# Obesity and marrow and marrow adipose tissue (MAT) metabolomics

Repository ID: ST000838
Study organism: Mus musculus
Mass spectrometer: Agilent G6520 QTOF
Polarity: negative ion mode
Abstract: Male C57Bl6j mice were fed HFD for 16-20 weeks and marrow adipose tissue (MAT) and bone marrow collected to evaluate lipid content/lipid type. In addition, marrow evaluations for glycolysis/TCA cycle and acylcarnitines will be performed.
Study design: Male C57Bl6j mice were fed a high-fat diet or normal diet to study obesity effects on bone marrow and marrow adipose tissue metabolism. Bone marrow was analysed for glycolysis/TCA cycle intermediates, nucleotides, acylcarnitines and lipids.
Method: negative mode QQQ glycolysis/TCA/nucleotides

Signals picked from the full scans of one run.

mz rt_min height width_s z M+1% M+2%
744.745 9.81 2.1e3 65 - - -
670.765 9.83 6.0e3 71 1 30 38
882.693 9.83 5.8e3 72 - - -
922.677 9.83 4.6e3 70 - - -
712.751 9.83 4.0e3 73 - - -
931.684 9.83 2.6e3 65 - - -
749.715 9.83 2.6e3 67 1 69 -
1194.564 9.83 2.4e3 76 - - -
748.725 9.83 2.3e3 63 - - -
984.642 9.83 2.2e3 66 - - -
911.672 9.83 1.9e3 61 - - -
887.673 9.83 1.7e3 29 - - -
969.636 9.83 1.6e3 33 - - -
721.728 9.83 1.6e3 44 - - -
686.795 9.83 1.6e3 9 - - -
759.704 9.84 2.1e3 56 - - -
680.715 9.84 2.0e3 15 - - -
1155.567 9.84 2.0e3 73 - - -
1053.592 9.84 1.6e3 76 - - -
690.757 9.84 1.6e3 60 - - -
231.064 9.84 1.6e3 42 - - -
811.682 9.86 2.7e3 73 - - -
841.663 9.86 2.1e3 79 - - -
1023.614 9.86 2.0e3 66 - - -
971.636 9.86 1.9e3 63 - - -
886.657 9.86 1.9e3 58 - - -
782.701 9.88 2.8e3 71 1 78 -
641.783 9.88 2.0e3 64 - - -
985.648 9.88 1.9e3 59 - - -
813.684 9.88 1.7e3 58 - - -
1032.644 9.88 1.6e3 8 - - -
778.710 9.91 4.7e3 71 - - -
474.861 9.91 4.2e3 122 - - -
720.730 9.91 3.4e3 75 - - -
330.901 9.91 3.0e3 134 - - -
810.699 9.91 2.6e3 44 - - -
883.679 9.91 2.4e3 67 - - -
580.825 9.91 2.2e3 114 - - -
879.685 9.91 1.6e3 66 - - -
980.642 9.93 3.9e3 74 - - -
558.781 9.93 3.0e3 78 - - -
770.712 9.93 2.9e3 80 - - -
646.875 9.93 1.8e3 8 - - -
838.674 9.93 1.8e3 57 - - -
542.828 9.93 1.6e3 70 - - -
614.770 9.93 1.5e3 9 - - -
622.820 9.94 3.1e3 35 - - -
892.650 9.94 2.5e3 67 - - -
840.756 9.94 2.3e3 9 - - -
556.449 9.94 1.5e3 22 - - -
779.701 9.96 2.2e3 50 - - -
996.617 9.96 1.9e3 38 - - -
786.686 9.97 2.4e3 68 - - -
918.649 9.97 2.2e3 14 - - -
834.687 9.99 6.0e3 74 - - -
500.822 9.99 3.2e3 76 - - -
840.662 9.99 2.2e3 10 - - -
787.681 9.99 2.1e3 72 - - -
828.676 9.99 1.9e3 74 - - -
952.606 9.99 1.9e3 38 - - -
1105.578 9.99 1.8e3 41 - - -
818.713 10.01 3.5e3 75 - - -
555.446 10.01 3.5e3 30 - - -
394.855 10.01 3.3e3 87 - - -
576.749 10.01 2.3e3 31 - - -
1156.562 10.01 2.2e3 46 - - -
476.859 10.01 2.0e3 20 - - -
914.651 10.01 1.8e3 14 - - -
322.890 10.01 1.7e3 63 - - -
933.658 10.01 1.6e3 60 - - -
1002.601 10.01 1.6e3 15 - - -
562.806 10.02 2.7e3 72 - - -
750.719 10.02 1.7e3 24 - - -
662.753 10.04 4.6e3 77 - - -
729.718 10.04 3.0e3 72 - - -
830.686 10.04 2.6e3 72 - - -
468.783 10.04 2.5e3 143 - - -
999.613 10.04 2.0e3 69 - - -
743.740 10.04 2.0e3 56 - - -
890.649 10.04 1.8e3 33 - - -
862.657 10.04 1.5e3 28 - - -
534.819 10.04 1.5e3 70 - - -
410.824 10.06 5.8e3 99 - - -
1106.573 10.06 3.5e3 75 - - -
840.708 10.06 2.2e3 7 - - -
173.106 10.07 4.4e3 66 - - -
560.479 10.07 3.4e3 39 - - -
664.746 10.07 2.9e3 79 - - -
279.235 10.09 3.7e3 206 - - -
566.791 10.09 3.4e3 77 - - -
347.888 10.09 3.0e3 35 - - -
579.489 10.09 2.4e3 14 - - -
614.743 10.09 1.9e3 7 - - -
817.687 10.09 1.5e3 28 - - -
561.491 10.11 4.4e3 32 1 32 -
846.643 10.11 1.7e3 29 - - -
386.862 10.12 2.7e3 193 - - -
578.490 10.12 2.4e3 38 - - -
682.714 10.12 2.2e3 28 - - -
460.828 10.14 3.8e3 82 - - -
